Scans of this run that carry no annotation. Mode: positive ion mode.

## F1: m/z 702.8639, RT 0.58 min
strong (>30%): 226.9515
medium (5-30%): 90.9778 158.9644 294.9395 362.9264 430.9134
weak (<5%): 227.9557 228.9570 232.9077 300.8942 363.0336 368.8835 436.8686 498.8979 504.8579 572.8409

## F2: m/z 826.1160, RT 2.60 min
strong (>30%): 188.0709 622.0289
medium (5-30%): 205.0965 623.0314
weak (<5%): 146.0600 147.0645 159.0911 170.0609 189.0757 206.1008 209.0441 624.0300 747.0032

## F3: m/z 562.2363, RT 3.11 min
strong (>30%): 201.1236
medium (5-30%): 86.0971 102.0572 156.1008 183.1131 185.0889 227.0663 228.0679 229.1178 245.0780 252.1004 316.1128 317.1128 358.1565

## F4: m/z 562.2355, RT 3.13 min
strong (>30%): 201.1234
medium (5-30%): 86.0981 141.1014 187.0697 199.0691 202.1261 227.0659 229.1185 230.1197 245.0806
weak (<5%): 102.0537 120.0821 159.0793 205.0763 247.0764 316.1169

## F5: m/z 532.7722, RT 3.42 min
strong (>30%): 86.0976 156.0768 185.1650 235.1192 253.1292
medium (5-30%): 102.0563 110.0721 172.0706 186.1680 187.0719 207.1243 213.1594 214.1183 236.1215 254.1322 284.0875 301.1134 316.1140 352.1992 430.1565 501.1925
weak (<5%): 157.0801 159.0784 166.0619 327.1294 387.1496 413.1289 484.1709

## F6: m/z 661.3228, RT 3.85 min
strong (>30%): 183.1488 211.1440 247.0742 310.2123 326.1710 344.1281 415.2552 457.2137
medium (5-30%): 86.0968 184.1529 201.0702 205.1187 212.1474 213.0866 219.0800 244.0926 282.2153 311.2141 315.1400 327.1756 345.1308 425.2389 429.2127 458.2120 528.2854 556.2823 557.2834 661.3231

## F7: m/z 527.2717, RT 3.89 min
strong (>30%): 86.0974 110.0721 130.0659 136.0769 159.0909 166.0613 199.1805 205.0816 235.1451 251.1500 267.1095 380.1925
medium (5-30%): 137.0790 187.0775 197.1287 198.1339 215.1403 227.1744 234.1223 236.1467 239.1138 243.1333 249.0993 252.1522 306.1176 312.1932 324.1326 364.2330

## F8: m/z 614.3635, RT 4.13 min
strong (>30%): 86.0976 199.1805 227.1755 296.1971 300.1189 314.2076 385.2085 413.2039
medium (5-30%): 173.1283 185.0925 200.1841 201.1234 228.1780 258.1461 276.1558 282.1080 297.2007 301.1228 315.2099 316.1497 386.2096 389.2392 401.2227 409.2827 414.2060 498.2915 502.3247 526.2877

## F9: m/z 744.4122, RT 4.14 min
strong (>30%): 431.2131
medium (5-30%): 86.0986 185.0927 300.1173 318.1301 334.1609 413.2052 432.2175 744.4156
weak (<5%): 159.0905 201.1239 247.1287 297.2027 385.2094 414.2077 433.2273 480.2846 544.2950

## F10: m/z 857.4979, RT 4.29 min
strong (>30%): 431.2138
medium (5-30%): 185.0921 199.1814 227.1754 296.1969 300.1188 314.2076 409.2806 432.2168 857.4973
weak (<5%): 86.0975 157.0966 173.1293 228.1789 247.1290 282.1113 297.1997 315.2120 318.1301 334.1608 381.2874 385.2086 399.2967 410.2845 413.2039 427.2903 433.2167 544.2955

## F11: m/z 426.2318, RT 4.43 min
strong (>30%): 133.1016
medium (5-30%): 126.0221 134.1047 159.1159 173.1316
weak (<5%): 86.0985 105.0709 108.0129 110.0727 117.0689 119.0845 120.0821 121.1032 135.0787 135.1157 145.0999 161.0946 171.1171 174.1345 177.0913 181.1231 185.1314 187.1474 201.1703 255.2122 265.1895 283.2057 301.2149

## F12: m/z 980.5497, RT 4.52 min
strong (>30%): 437.2034 980.5455
medium (5-30%): 199.1080 227.1741 239.1021 318.1818 329.2224 397.2806 403.2728 431.2637 432.2677 438.2068 516.3540 517.3601 544.3500 584.2717 905.5115
weak (<5%): 171.1123 199.1796 340.1477 344.1599 362.1714 419.1938 439.2076 442.3067 499.3278 545.3464 641.2934

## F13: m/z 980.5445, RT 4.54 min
strong (>30%): 437.2026 980.5420
medium (5-30%): 171.1115 199.1078 199.1787 227.1765 239.1038 284.1944 318.1819 329.2259 340.1539 397.2820 403.2691 419.1937 431.2663 432.2682 438.2062 439.2109 516.3534 544.3481 545.3495 584.2712 641.2953 755.3816 905.5165
weak (<5%): 181.0978 301.2243 517.3531

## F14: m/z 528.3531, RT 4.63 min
strong (>30%): 510.3414 511.3446 528.3563
medium (5-30%): 95.0892 121.0647 156.0328 236.1497 238.0735 275.1989 293.2133 319.2397 512.3551
weak (<5%): 138.0202 492.2753

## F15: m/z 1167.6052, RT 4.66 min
strong (>30%): 302.1349 389.1664
medium (5-30%): 227.1036 303.1379 460.2055 622.0269
weak (<5%): 185.0898 187.0714 199.1088 205.0796 215.1361 390.1688 415.2519 427.2375 445.2457 476.2172 496.3125 559.2740 571.2898 571.3470 722.3915 777.3442 811.4702 833.4231 1095.6357 1112.6268 1134.5471 1135.5686

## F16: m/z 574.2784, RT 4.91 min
strong (>30%): 184.0732 536.3596 560.3327 571.2633 572.2629 574.2802
medium (5-30%): 86.0972 104.1080 142.9378 258.1128 303.2303 404.2616 433.2861 491.3319 535.2481 537.3600 538.2551 553.2601 554.2529 554.3678 561.3365 572.3752
weak (<5%): 125.0002 293.1324 556.3749

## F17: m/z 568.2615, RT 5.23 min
strong (>30%): 568.2619
medium (5-30%): 532.2396 550.2524 551.2543
weak (<5%): 180.0332 194.9617 212.9736 430.2698 451.3047 473.3178 489.3165 491.3250 495.2974 533.2419 548.2144 552.2489 553.2640 554.3674 559.2625

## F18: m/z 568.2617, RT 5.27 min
strong (>30%): 568.2611
medium (5-30%): 451.3047 532.2444 550.2516 551.2521
weak (<5%): 319.2307 418.2771 495.2990 533.2391 539.2497 552.2543 553.2520 554.3679 559.7493

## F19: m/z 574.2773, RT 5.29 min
strong (>30%): 574.2783
medium (5-30%): 142.9389 418.2730 451.3051 452.3030 554.3699 571.2562 572.2561
weak (<5%): 495.2987 555.3656 556.2626

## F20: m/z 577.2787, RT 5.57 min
strong (>30%): 577.2783
medium (5-30%): 142.9383
weak (<5%): 160.9469 199.0233 401.3080 457.3264 458.3364 461.3004 475.3074 476.3037 574.2630 574.3821 575.2628

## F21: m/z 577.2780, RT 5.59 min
strong (>30%): 577.2786
medium (5-30%): 142.9386 457.3318 575.2581
weak (<5%): 461.3044 574.3885

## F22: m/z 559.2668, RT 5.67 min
strong (>30%): 559.2675
medium (5-30%): 142.9389 538.3726
weak (<5%): 160.9475 245.0478 303.2314 457.3345 458.3359 459.3394 461.3046 479.3052 480.3114 539.3732 540.3751 556.2643 557.2539

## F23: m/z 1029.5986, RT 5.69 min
strong (>30%): 417.3365 497.2927
medium (5-30%): 399.3264 418.3400 435.3468 436.3504 498.2964 515.3034 516.3067 869.6855
weak (<5%): 381.3154 400.3303 419.3429 437.3545 499.2946 517.3034 870.6909 871.6909 949.6424 950.6454

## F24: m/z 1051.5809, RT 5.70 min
strong (>30%): 457.3289 458.3318 537.2853
medium (5-30%): 538.2892 971.6223
weak (<5%): 417.3366 418.3391 435.3463 439.3173 440.3204 452.3725 459.3362 497.2946 539.2867 972.6267 973.6276

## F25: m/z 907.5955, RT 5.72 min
strong (>30%): 417.3366 418.3401
medium (5-30%): 399.3262 400.3296 435.3468 436.3509 497.2929 498.2964 515.3030
weak (<5%): 357.2781 381.3152 382.3182 419.3437 499.2953 516.3062 517.3044

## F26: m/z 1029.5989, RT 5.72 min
strong (>30%): 417.3365 497.2929
medium (5-30%): 399.3263 418.3404 435.3472 436.3502 498.2964 515.3037 516.3067 869.6857
weak (<5%): 381.3150 400.3297 419.3434 437.3550 499.2958 517.3059 870.6891 871.6945 949.6445 950.6461

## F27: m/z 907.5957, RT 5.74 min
strong (>30%): 417.3362 418.3401
medium (5-30%): 381.3147 399.3260 400.3295 435.3466 436.3506 497.2928 498.2974 515.3032
weak (<5%): 357.2788 363.3035 382.3177 419.3434 479.2839 499.2967 516.3065 517.3046

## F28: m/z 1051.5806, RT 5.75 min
strong (>30%): 457.3292 537.2849
medium (5-30%): 357.2806 439.3186 458.3324 538.2879 971.6254
weak (<5%): 358.2801 417.3373 440.3242 452.3751 459.3345 497.2941 519.2745 539.2915 559.2668 972.6306

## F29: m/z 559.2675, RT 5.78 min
strong (>30%): 559.2672
medium (5-30%): 142.9387
weak (<5%): 145.0997 160.9464 461.2968 538.3754 539.3822 557.2507

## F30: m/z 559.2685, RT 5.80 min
strong (>30%): 559.2667
medium (5-30%): 142.9389
weak (<5%): 123.0406 144.9352 160.9485 303.2285 538.3694 539.3847 557.2520

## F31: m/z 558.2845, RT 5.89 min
strong (>30%): 558.2834
weak (<5%): 140.0818 142.9382 184.0723 538.3776 539.3832 555.2687 556.2747 556.3284

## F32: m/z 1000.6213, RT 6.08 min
strong (>30%): 401.3414 466.2986
medium (5-30%): 402.3438 467.3025 468.2981 481.2970 482.3000 484.3097
weak (<5%): 126.0220 323.2748 341.2856 383.3345 403.3469 469.3044 483.3055 485.3106 517.3173 920.6627 921.6721

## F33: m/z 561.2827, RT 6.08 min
strong (>30%): 561.2831
medium (5-30%): 142.9388
weak (<5%): 144.9343 160.9496 401.3399 522.2601 523.2613 540.2680 541.2610 543.2761 558.2700 559.2557

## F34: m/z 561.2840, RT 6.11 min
strong (>30%): 561.2827
medium (5-30%): 142.9389
weak (<5%): 122.0290 144.9349 160.9469 184.0724 189.1652 349.2895 504.2463 522.2540 540.2676 559.2700

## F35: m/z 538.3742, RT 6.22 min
strong (>30%): 538.3734
medium (5-30%): 236.1484 303.2317 435.3089 441.3347 459.3439 460.3468
weak (<5%): 100.1132 139.1143 144.1032 145.1055 147.1161 149.0954 151.1116 163.1092 177.1259 275.2364 276.2407 304.2359 305.2445 321.2406 394.2720 423.3263 436.3160 442.3367 443.3415 457.3274 461.3490

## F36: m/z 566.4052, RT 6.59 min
strong (>30%): 566.4060
medium (5-30%): 331.2636 463.3463
weak (<5%): 144.1014 149.0972 151.1129 184.0752 201.1202 236.1490 237.1586 303.2719 332.2656 407.3159 422.3038 464.3395

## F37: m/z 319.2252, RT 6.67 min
strong (>30%): 151.1125
medium (5-30%): 107.0882 109.0640 122.0729 123.1171 152.1140 319.2244
weak (<5%): 105.0670 165.1271

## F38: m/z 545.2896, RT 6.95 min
strong (>30%): 142.9384 545.2882
medium (5-30%): 144.9364
weak (<5%): 160.9521 184.0770

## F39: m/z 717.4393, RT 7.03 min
strong (>30%): 717.4396
medium (5-30%): 555.3877 601.2632
weak (<5%): 437.1243 556.3948 557.4001 602.2671

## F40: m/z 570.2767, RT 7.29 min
strong (>30%): 465.2352 483.2456 484.2501
medium (5-30%): 124.9373 449.2372 466.2375 485.2528 570.2759
weak (<5%): 465.1858 467.2464 512.2800

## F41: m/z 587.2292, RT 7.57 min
strong (>30%): 587.2275
medium (5-30%): 483.2193 484.2191 511.2119 512.2173 513.2256 527.2086 529.2225 543.2374 544.2412 545.2523
weak (<5%): 455.2232 456.2267 457.2323 481.2052 482.2118 485.2331 486.2392 487.2133 496.1913 497.1880 499.2104 500.2215 501.2278 514.2332 528.2114 530.2264 546.2563

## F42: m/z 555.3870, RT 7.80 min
strong (>30%): 555.3873
weak (<5%): 275.0746 473.3509

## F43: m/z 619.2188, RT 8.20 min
strong (>30%): 477.9886 532.2125 540.0067 558.0151
medium (5-30%): 289.9430 329.9598 331.9529 333.9514 351.9601 393.9705 413.9781 415.9725 455.9864 457.9839 472.2256 473.2350 474.2402 475.2449 475.9954 487.2130 498.2037 499.2132 500.2233 533.2162 534.2237 535.2273 541.0086 619.2184

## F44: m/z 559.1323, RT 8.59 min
strong (>30%): 559.1313
weak (<5%): 184.8877 237.1079 357.0641

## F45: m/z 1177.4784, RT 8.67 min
strong (>30%): 587.2294 589.2451 590.2483
medium (5-30%): 588.2333 591.2511
weak (<5%): 592.2536

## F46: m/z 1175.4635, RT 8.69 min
strong (>30%): 587.2291 588.2324 589.2442 590.2479
medium (5-30%): 591.2503

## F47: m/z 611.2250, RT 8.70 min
strong (>30%): 609.2110 611.2245
medium (5-30%): 505.1956 533.1953 534.1995 535.2068 536.2123 537.2249 539.2377 609.3424
weak (<5%): 506.2011 507.2223 511.2075 538.2231

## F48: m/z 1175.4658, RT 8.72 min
strong (>30%): 587.2287 589.2437 590.2473
medium (5-30%): 588.2318 591.2505

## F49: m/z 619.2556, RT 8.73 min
strong (>30%): 477.9883 540.0058
medium (5-30%): 289.9441 331.9515 351.9606 393.9678 413.9744 415.9729 455.9862 457.9813 475.9940 485.2343 541.0046 545.2178 546.2275 548.2383 558.0178 589.2442 619.2550
weak (<5%): 245.9383 247.9328 290.9284 292.9207 329.9579 353.9573 354.9395 373.9626 395.9653

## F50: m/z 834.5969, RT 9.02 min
strong (>30%): 184.0735
medium (5-30%): 185.0749 649.5150 651.5354 652.5396 653.5507 834.6028
weak (<5%): 81.0717 86.0976 91.0550 105.0718 124.9986 135.1197 145.1006 146.9790 171.1178 207.9958 267.2658 341.3065 627.5367 648.5103 654.5532 654.6133 655.5645 772.5008 773.5106 774.5101 832.5715

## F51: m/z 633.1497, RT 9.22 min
strong (>30%): 633.1509
weak (<5%): 223.0611 357.0672

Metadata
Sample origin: Kyphosus hawaiiensis
Mass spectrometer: maXis
Preparation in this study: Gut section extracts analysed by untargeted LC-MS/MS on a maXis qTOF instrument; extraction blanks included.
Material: gut (foregut or midgut)
Setting: farmed
Treatment: Sargassum diet
Study: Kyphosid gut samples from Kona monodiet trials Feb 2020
